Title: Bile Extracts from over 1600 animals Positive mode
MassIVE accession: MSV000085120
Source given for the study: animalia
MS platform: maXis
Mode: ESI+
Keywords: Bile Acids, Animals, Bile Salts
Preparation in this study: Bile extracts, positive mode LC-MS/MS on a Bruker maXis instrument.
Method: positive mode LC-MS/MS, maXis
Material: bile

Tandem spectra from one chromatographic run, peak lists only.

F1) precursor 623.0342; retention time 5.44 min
# m/e,Abundance
331.953,14
393.970,24
413.977,16
415.970,13
455.990,18
475.994,22
477.992,37
540.007,100
558.018,30
623.031,78

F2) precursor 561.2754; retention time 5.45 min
# m/e,Abundance
140.070,8
142.941,100
144.939,8
148.005,14
160.949,7
255.203,8
441.333,9
519.287,7
526.299,14
561.275,57

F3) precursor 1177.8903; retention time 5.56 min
# m/e,Abundance
357.278,100
358.281,29
359.285,3
375.287,12
376.292,3

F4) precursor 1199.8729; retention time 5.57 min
# m/e,Abundance
357.277,6
415.280,100
416.285,31
417.287,4
433.289,29
434.298,8
807.576,4

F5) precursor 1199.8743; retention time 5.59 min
# m/e,Abundance
415.281,100
416.278,25
421.175,6
433.288,20
523.289,6

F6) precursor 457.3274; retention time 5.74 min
# m/e,Abundance
184.070,6
239.234,7
257.181,6
257.251,8
283.288,6
313.270,20
314.278,16
390.190,5
437.284,5
457.322,100

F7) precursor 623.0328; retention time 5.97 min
# m/e,Abundance
393.973,22
413.974,13
415.972,15
455.988,21
475.992,24
477.987,36
540.006,100
541.005,15
558.014,29
623.031,78

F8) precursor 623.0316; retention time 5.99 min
# m/e,Abundance
331.954,14
393.973,24
413.980,15
415.973,19
455.989,28
475.995,25
477.989,45
540.007,100
558.018,40
623.031,91

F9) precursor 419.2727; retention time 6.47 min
# m/e,Abundance
108.052,3
127.040,4
162.939,3
184.076,4
293.140,9
321.005,3
333.182,4
339.204,3
354.337,3
419.274,100

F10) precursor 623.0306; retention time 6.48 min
# m/e,Abundance
351.960,12
393.971,27
413.977,15
415.976,13
455.986,19
475.993,20
477.987,37
540.006,100
558.019,30
623.034,82

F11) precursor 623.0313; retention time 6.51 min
# m/e,Abundance
351.960,12
393.969,25
413.972,14
415.973,13
455.989,17
475.992,23
477.987,43
540.007,100
558.020,33
623.029,77

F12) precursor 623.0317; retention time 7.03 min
# m/e,Abundance
331.948,18
393.973,23
413.974,19
415.972,14
455.986,19
475.995,28
477.987,37
540.004,100
558.013,29
623.030,74

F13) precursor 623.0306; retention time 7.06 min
# m/e,Abundance
331.954,15
393.970,20
413.977,17
455.990,25
475.992,29
477.990,36
540.005,100
541.013,11
558.018,35
623.031,95

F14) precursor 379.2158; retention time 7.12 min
# m/e,Abundance
180.078,15
210.131,100
211.138,9
287.096,5
287.156,67
288.150,12
303.098,8
304.004,5
331.214,8
379.215,77

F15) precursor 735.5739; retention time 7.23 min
# m/e,Abundance
184.075,100
185.074,9
379.282,81
380.284,19
381.286,3

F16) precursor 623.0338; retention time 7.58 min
# m/e,Abundance
393.972,26
413.976,18
415.968,17
455.988,25
475.992,24
477.984,42
540.008,100
541.014,16
558.021,40
623.031,97

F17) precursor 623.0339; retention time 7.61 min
# m/e,Abundance
331.951,17
393.972,27
413.978,21
415.975,19
455.989,25
475.994,26
477.989,45
540.005,100
558.017,37
623.036,95

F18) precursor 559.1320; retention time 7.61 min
# m/e,Abundance
171.112,3
225.036,6
227.052,3
228.021,3
228.085,3
299.068,4
301.062,6
492.378,3
504.317,3
559.128,100

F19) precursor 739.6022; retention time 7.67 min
# m/e,Abundance
133.888,3
184.074,57
185.078,14
186.078,5
379.289,3
381.153,4
381.296,100
382.258,9
382.297,21

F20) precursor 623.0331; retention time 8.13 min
# m/e,Abundance
393.969,23
413.972,13
415.970,19
455.985,21
475.990,20
477.989,45
540.008,100
541.013,13
558.018,40
623.033,97

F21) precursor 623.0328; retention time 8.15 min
# m/e,Abundance
393.973,27
413.973,21
415.968,17
455.981,24
475.990,23
477.988,41
540.007,100
541.005,19
558.017,37
623.033,81

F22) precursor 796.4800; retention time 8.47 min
# m/e,Abundance
146.986,7
164.013,6
184.076,100
184.887,5
320.850,4
369.780,4
738.454,5
738.488,7
738.543,31
739.556,11

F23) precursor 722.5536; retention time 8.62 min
# m/e,Abundance
184.029,1
184.077,10
185.073,1
203.054,1
204.059,1
226.957,1
542.468,1
560.502,1
561.520,1
722.552,100

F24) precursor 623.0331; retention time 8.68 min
# m/e,Abundance
289.946,15
331.956,18
393.969,29
413.974,17
455.988,32
475.995,24
477.986,42
540.006,100
558.020,27
623.030,96

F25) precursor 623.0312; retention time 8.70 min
# m/e,Abundance
331.957,14
393.968,21
413.977,15
415.972,18
455.981,22
475.992,19
477.992,45
540.004,100
558.016,40
623.032,81

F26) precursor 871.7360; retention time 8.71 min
# m/e,Abundance
184.072,20
319.231,14
587.467,15
591.514,14
613.489,17
615.484,79
616.491,38
617.507,23
869.728,61
871.733,100

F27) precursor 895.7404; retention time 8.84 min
# m/e,Abundance
319.227,36
321.239,7
613.482,11
615.497,34
616.504,21
639.484,14
641.505,28
642.482,14
642.517,12
895.729,100

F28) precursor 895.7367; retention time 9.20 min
# m/e,Abundance
319.224,26
320.229,8
321.241,8
577.521,8
613.468,10
615.497,20
639.498,10
641.507,27
642.523,10
895.735,100

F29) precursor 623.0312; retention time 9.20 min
# m/e,Abundance
331.957,20
393.976,27
413.973,15
455.990,20
457.982,17
476.000,22
477.989,32
540.005,98
558.021,42
623.030,100

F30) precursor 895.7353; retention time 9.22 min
# m/e,Abundance
319.223,26
321.244,11
613.485,8
615.491,29
616.502,14
639.493,15
640.498,7
641.513,26
642.519,15
895.732,100

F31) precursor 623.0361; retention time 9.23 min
# m/e,Abundance
393.970,27
413.972,18
415.976,16
455.978,20
475.996,28
477.981,34
540.007,100
541.008,19
558.005,29
623.028,92

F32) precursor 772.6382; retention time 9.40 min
# m/e,Abundance
158.949,7
226.956,8
252.267,17
264.269,100
265.275,16
282.266,16
282.284,21
328.323,8
574.557,15
576.537,7

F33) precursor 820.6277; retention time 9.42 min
# m/e,Abundance
158.967,4
216.924,7
221.191,4
226.957,5
356.962,2
463.231,3
820.630,100

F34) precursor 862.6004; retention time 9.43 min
# m/e,Abundance
184.885,6
218.912,7
226.855,6
340.265,6
560.491,6
561.516,6
794.607,100
795.531,12
795.607,42
796.593,12

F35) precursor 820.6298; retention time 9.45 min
# m/e,Abundance
174.054,2
184.082,4
216.928,3
226.950,3
236.936,3
246.224,3
319.228,2
484.325,4
560.482,2
820.625,100

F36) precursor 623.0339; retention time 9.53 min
# m/e,Abundance
331.947,21
393.973,37
413.968,17
413.983,18
455.995,16
475.993,22
477.986,57
540.002,90
558.016,30
623.030,100

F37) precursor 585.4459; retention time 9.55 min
# m/e,Abundance
135.007,6
162.052,5
176.051,10
177.015,5
216.921,5
317.180,5
317.210,6
529.340,9
529.390,20
585.443,100

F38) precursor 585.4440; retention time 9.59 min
# m/e,Abundance
158.958,5
176.070,8
216.923,6
529.355,9
529.386,12
585.451,100

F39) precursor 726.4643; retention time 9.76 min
# m/e,Abundance
685.432,100
686.436,46
687.440,11

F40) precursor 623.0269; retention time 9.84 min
# m/e,Abundance
248.920,13
265.188,15
393.980,30
413.964,16
455.970,16
476.001,14
477.943,16
477.985,47
540.007,100
558.020,22

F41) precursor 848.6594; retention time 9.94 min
# m/e,Abundance
134.998,5
158.919,5
167.099,8
183.095,6
216.921,7
279.151,6
321.194,5
443.325,6
591.498,7
848.660,100

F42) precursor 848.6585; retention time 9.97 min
# m/e,Abundance
109.108,2
375.796,2
442.831,2
484.317,2
551.481,2
844.768,2
848.660,100

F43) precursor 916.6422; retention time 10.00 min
# m/e,Abundance
848.333,4
848.450,6
848.661,100
849.455,4
849.667,69
850.504,4
850.559,6
850.668,22
913.733,6
914.730,4

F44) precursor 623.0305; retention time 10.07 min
# m/e,Abundance
333.959,24
393.977,23
413.972,27
455.995,37
475.992,50
477.993,35
539.910,25
540.006,100
558.023,42
623.033,96

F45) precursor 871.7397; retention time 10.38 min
# m/e,Abundance
226.952,10
319.224,40
321.210,9
321.243,10
613.476,20
615.496,81
616.496,49
869.640,14
869.730,76
871.737,100

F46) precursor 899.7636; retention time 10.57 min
# m/e,Abundance
319.228,23
321.238,23
615.494,32
641.514,24
642.514,17
643.530,17
895.741,17
896.742,36
897.753,79
899.772,100

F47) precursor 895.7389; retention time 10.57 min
# m/e,Abundance
319.219,50
321.239,22
613.483,22
615.495,42
616.495,11
639.490,15
641.514,39
642.520,19
643.512,10
895.738,100

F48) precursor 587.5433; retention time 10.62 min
# m/e,Abundance
227.964,5
587.547,100

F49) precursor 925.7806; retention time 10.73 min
# m/e,Abundance
321.231,21
604.526,9
639.480,9
641.507,27
643.503,10
799.611,8
922.636,7
922.755,14
923.774,20
925.778,100

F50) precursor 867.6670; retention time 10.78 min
# m/e,Abundance
319.221,23
321.236,13
549.477,9
571.440,12
615.481,20
799.417,10
799.683,100
800.625,14
800.679,48
801.659,19

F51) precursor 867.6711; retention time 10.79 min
# m/e,Abundance
303.244,9
319.214,20
543.433,11
571.469,8
613.471,9
615.499,32
799.680,100
800.598,12
800.694,45
801.698,19

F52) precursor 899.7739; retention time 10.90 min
# m/e,Abundance
319.225,6
321.244,16
601.510,7
615.491,14
641.516,8
644.524,6
895.738,8
896.746,11
897.770,27
899.769,100

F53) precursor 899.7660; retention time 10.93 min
# m/e,Abundance
319.225,8
321.237,14
615.492,12
616.502,7
642.509,6
643.526,12
895.746,6
896.742,8
897.752,27
899.767,100

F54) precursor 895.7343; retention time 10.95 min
# m/e,Abundance
319.225,52
321.233,40
615.492,49
639.484,24
641.467,24
641.502,33
643.517,32
825.684,53
826.701,45
895.729,100

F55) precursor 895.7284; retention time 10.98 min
# m/e,Abundance
319.216,27
321.236,37
613.477,17
615.501,59
641.514,30
643.526,18
825.639,26
825.693,65
826.698,24
895.731,100

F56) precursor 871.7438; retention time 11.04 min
# m/e,Abundance
319.218,14
321.238,26
552.501,8
615.493,40
616.495,14
799.658,19
800.681,24
869.619,9
869.709,26
871.738,100

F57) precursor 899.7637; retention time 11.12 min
# m/e,Abundance
319.223,5
321.238,18
615.487,10
616.498,5
641.514,6
643.521,9
896.729,4
897.634,7
897.747,46
899.763,100

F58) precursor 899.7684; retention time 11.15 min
# m/e,Abundance
319.224,8
321.238,21
579.532,3
615.491,10
616.497,5
641.508,4
643.519,5
896.740,4
897.752,48
899.762,100

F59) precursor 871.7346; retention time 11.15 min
# m/e,Abundance
319.228,5
321.239,17
322.235,3
551.513,5
615.492,16
616.482,6
799.665,3
800.685,5
869.723,15
871.735,100

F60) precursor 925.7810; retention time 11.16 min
# m/e,Abundance
165.166,4
319.221,11
321.241,16
322.245,5
605.533,5
641.500,9
643.522,9
922.774,6
923.769,18
925.777,100

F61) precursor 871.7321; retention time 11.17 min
# m/e,Abundance
319.235,5
321.240,19
322.229,4
551.505,4
613.458,3
615.483,11
616.492,12
799.671,4
869.718,11
871.734,100

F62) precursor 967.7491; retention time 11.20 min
# m/e,Abundance
321.238,43
615.482,9
641.510,11
897.746,67
898.626,10
898.718,31
898.758,46
899.757,100
900.769,75
901.764,18

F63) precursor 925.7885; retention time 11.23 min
# m/e,Abundance
319.210,4
321.239,17
322.247,7
641.435,4
641.506,15
643.522,7
644.527,6
923.685,11
923.760,23
925.785,100

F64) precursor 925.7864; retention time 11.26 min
# m/e,Abundance
319.228,6
321.243,10
322.242,4
603.535,3
641.505,9
642.520,7
643.526,6
644.518,3
923.775,20
925.789,100

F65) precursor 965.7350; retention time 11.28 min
# m/e,Abundance
321.227,14
321.248,18
322.238,12
895.750,10
897.590,17
897.750,100
898.637,9
898.757,95
899.765,85
900.762,41

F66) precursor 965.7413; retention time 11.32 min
# m/e,Abundance
321.238,14
615.479,7
641.523,6
897.528,6
897.591,10
897.761,100
898.762,69
899.768,75
900.784,38
901.792,8

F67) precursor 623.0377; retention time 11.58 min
# m/e,Abundance
350.938,33
413.970,47
415.994,35
455.968,56
476.001,63
539.815,28
540.010,100
557.999,85
619.446,31
623.040,75

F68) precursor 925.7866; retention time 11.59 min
# m/e,Abundance
319.226,17
320.230,7
321.198,5
321.236,22
639.500,9
641.507,19
642.522,11
643.518,9
923.763,68
925.784,100

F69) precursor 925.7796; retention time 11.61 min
# m/e,Abundance
319.217,14
320.222,4
321.239,14
627.529,5
641.508,13
642.493,6
643.489,5
923.617,9
923.774,65
925.783,100

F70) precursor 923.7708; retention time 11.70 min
# m/e,Abundance
319.227,23
320.228,7
321.240,10
627.531,4
639.487,7
640.503,6
641.497,17
642.525,6
643.516,8
923.768,100

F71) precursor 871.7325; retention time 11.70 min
# m/e,Abundance
321.237,29
322.240,9
551.498,7
587.467,6
615.404,7
615.494,28
616.501,8
869.670,10
869.734,14
871.734,100

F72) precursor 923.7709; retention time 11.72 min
# m/e,Abundance
319.226,30
321.237,16
605.561,5
639.483,8
640.501,3
641.508,16
642.449,3
642.522,7
643.523,7
923.768,100

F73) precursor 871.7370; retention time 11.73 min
# m/e,Abundance
293.211,4
321.237,18
322.248,4
573.499,6
615.456,8
615.498,15
616.476,7
869.698,8
869.742,8
871.738,100

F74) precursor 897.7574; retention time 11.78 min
# m/e,Abundance
319.224,13
321.239,14
322.245,4
613.465,3
615.497,8
616.502,3
641.518,10
642.504,4
643.525,4
897.755,100

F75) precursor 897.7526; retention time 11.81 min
# m/e,Abundance
319.226,12
321.239,18
322.241,4
613.477,6
615.494,10
641.515,11
642.518,5
643.518,4
895.741,4
897.753,100

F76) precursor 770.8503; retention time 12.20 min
# m/e,Abundance
158.965,19
226.952,100
227.954,3
294.938,8
362.926,12
430.914,7

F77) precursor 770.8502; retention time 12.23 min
# m/e,Abundance
158.966,14
226.952,100
227.955,4
294.935,6
362.925,16
430.912,11

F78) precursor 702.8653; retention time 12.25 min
# m/e,Abundance
158.968,13
226.952,100
227.952,4
294.937,9
362.926,21
430.909,14

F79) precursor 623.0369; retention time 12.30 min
# m/e,Abundance
289.943,14
331.950,16
393.963,24
413.974,13
415.963,14
455.987,22
475.997,25
477.985,49
540.003,100
558.019,52

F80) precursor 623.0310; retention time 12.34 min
# m/e,Abundance
351.951,14
393.969,27
413.980,18
415.969,17
455.990,24
475.984,24
477.986,43
540.007,100
558.018,47
623.033,94

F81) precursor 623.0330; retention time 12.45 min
# m/e,Abundance
331.957,11
393.971,23
413.978,17
415.972,13
455.982,18
475.993,23
477.991,41
540.007,100
558.019,29
623.034,94

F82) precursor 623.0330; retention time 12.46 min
# m/e,Abundance
331.953,14
393.968,25
413.976,16
415.976,15
455.987,20
475.994,20
477.990,40
540.006,100
558.017,40
623.034,85

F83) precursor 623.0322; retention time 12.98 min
# m/e,Abundance
331.954,14
393.969,20
413.979,16
415.972,17
455.987,21
475.992,24
477.990,37
540.006,100
558.018,32
623.031,80

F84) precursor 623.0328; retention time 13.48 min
# m/e,Abundance
331.955,14
393.970,23
413.981,18
455.989,21
475.993,23
477.988,41
540.008,100
541.011,15
558.018,35
623.032,98

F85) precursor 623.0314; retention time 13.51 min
# m/e,Abundance
393.970,25
413.978,17
415.972,18
455.988,20
475.995,24
477.988,43
540.006,100
541.009,14
558.016,33
623.031,94
